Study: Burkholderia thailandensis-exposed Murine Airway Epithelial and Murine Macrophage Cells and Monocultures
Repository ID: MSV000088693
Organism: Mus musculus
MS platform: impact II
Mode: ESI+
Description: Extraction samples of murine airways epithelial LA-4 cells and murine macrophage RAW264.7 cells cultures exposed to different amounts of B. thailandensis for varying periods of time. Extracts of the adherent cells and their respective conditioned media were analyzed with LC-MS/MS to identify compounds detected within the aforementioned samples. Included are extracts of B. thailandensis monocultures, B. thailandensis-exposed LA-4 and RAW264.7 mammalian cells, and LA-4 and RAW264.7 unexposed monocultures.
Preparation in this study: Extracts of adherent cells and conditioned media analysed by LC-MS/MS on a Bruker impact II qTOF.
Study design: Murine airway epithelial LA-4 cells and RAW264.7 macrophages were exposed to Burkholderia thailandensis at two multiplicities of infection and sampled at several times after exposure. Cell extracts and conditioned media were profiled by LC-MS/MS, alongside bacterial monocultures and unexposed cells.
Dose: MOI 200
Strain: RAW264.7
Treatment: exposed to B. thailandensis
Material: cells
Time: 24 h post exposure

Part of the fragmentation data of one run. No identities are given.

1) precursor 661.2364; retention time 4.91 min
[309.127,999]
[174.059,394]
[353.116,195]
[160.043,107]
[128.053,101]
[177.102,74]
[263.122,73]
[136.076,43]

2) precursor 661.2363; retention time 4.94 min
[309.127,999]
[174.059,395]
[353.117,216]
[160.043,108]
[128.053,95]
[263.122,79]
[177.102,72]
[136.076,46]

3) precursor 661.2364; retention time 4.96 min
[309.127,999]
[174.059,397]
[353.117,158]
[128.053,94]
[160.043,85]
[263.122,72]
[177.103,71]

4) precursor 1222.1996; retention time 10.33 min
[441.164,999]
[1219.628,547]
[755.321,487]
[1219.913,464]

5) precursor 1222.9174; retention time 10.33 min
[441.162,999]
[755.323,671]
[1219.762,608]

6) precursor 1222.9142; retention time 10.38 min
[441.161,999]
[755.320,599]

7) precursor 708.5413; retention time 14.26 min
[184.074,999]
[708.540,658]
[162.076,154]
[222.098,125]
[706.535,124]
[125.000,50]
[86.097,47]

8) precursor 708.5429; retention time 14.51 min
[184.074,999]
[708.540,533]
[162.077,528]
[180.087,319]
[222.098,133]
[706.536,90]
[144.066,81]
[126.055,64]
[690.530,62]
[86.097,48]

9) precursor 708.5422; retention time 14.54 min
[184.074,999]
[708.540,576]
[162.076,395]
[180.087,250]
[706.536,118]
[222.097,113]
[126.056,57]
[86.097,47]

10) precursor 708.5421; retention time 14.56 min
[184.074,999]
[708.539,531]
[162.076,349]
[706.537,130]
[222.098,94]

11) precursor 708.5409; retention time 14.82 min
[184.074,999]
[708.539,332]
[162.077,178]
[706.536,145]
[222.098,66]
[86.097,53]

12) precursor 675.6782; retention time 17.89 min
[184.074,999]
[338.342,512]
[86.097,40]

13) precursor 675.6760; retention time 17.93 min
[184.074,999]
[338.342,499]
[97.101,42]
[125.000,41]
[86.097,40]

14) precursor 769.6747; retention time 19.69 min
[184.074,999]
[769.671,257]
[179.001,194]
[194.997,145]
[146.982,98]

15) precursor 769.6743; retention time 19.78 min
[184.074,999]
[179.002,254]
[769.672,231]
[194.998,131]
[86.096,50]

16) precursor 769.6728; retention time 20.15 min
[184.074,999]
[179.001,697]
[769.671,683]
[194.997,454]
[164.986,275]
[197.012,220]
[229.002,186]
[180.981,176]
[213.007,175]
[249.079,52]

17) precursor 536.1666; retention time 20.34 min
[281.052,999]
[299.062,977]
[149.046,603]
[147.066,566]
[73.047,443]
[503.107,282]
[519.138,200]
[344.978,182]
[536.165,175]
[221.085,171]
[326.966,160]
[225.043,149]
[167.056,144]
[239.096,107]
[415.038,79]
[265.020,49]

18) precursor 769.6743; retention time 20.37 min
[184.074,999]
[179.001,811]
[769.671,712]
[194.996,482]
[164.985,245]
[197.012,219]
[229.002,178]
[213.006,167]
[281.107,43]

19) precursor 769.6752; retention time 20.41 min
[184.074,999]
[179.002,676]
[769.672,664]
[194.997,381]
[197.012,220]
[229.002,182]
[210.992,138]
[86.097,42]

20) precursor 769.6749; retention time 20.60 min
[184.074,999]
[769.672,497]
[179.001,474]
[194.997,365]
[197.013,174]
[213.008,105]
[86.097,45]

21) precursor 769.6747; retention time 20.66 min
[184.074,999]
[769.673,364]
[179.002,349]
[194.997,206]
[197.012,118]
[213.008,76]
[86.097,49]

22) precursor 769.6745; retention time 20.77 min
[184.074,999]
[769.671,227]
[179.002,185]
[194.997,117]
[213.006,57]
[86.097,55]

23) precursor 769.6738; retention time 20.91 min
[184.074,999]
[769.673,175]
[179.001,168]
[194.996,88]
[86.096,80]

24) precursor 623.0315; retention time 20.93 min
[264.269,999]
[540.007,839]
[393.971,414]

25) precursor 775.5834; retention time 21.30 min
[184.074,999]
[421.203,137]
[385.273,124]
[645.447,85]
[86.097,55]

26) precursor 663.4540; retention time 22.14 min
[495.266,999]
[663.452,966]
[439.204,655]
[607.390,185]
[383.142,174]
[551.328,149]
[307.110,41]

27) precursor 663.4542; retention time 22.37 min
[495.265,999]
[663.451,851]
[439.203,701]
[383.140,218]
[607.389,182]
[551.329,125]
[327.079,48]

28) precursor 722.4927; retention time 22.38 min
[663.450,999]
[495.265,685]
[184.073,377]
[551.327,325]
[361.273,113]
[685.434,113]
[86.096,43]

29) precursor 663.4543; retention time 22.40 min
[495.266,999]
[663.452,796]
[439.204,641]
[383.140,227]
[607.391,187]
[551.328,135]
[327.079,41]

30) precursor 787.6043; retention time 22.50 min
[184.074,999]
[124.088,106]
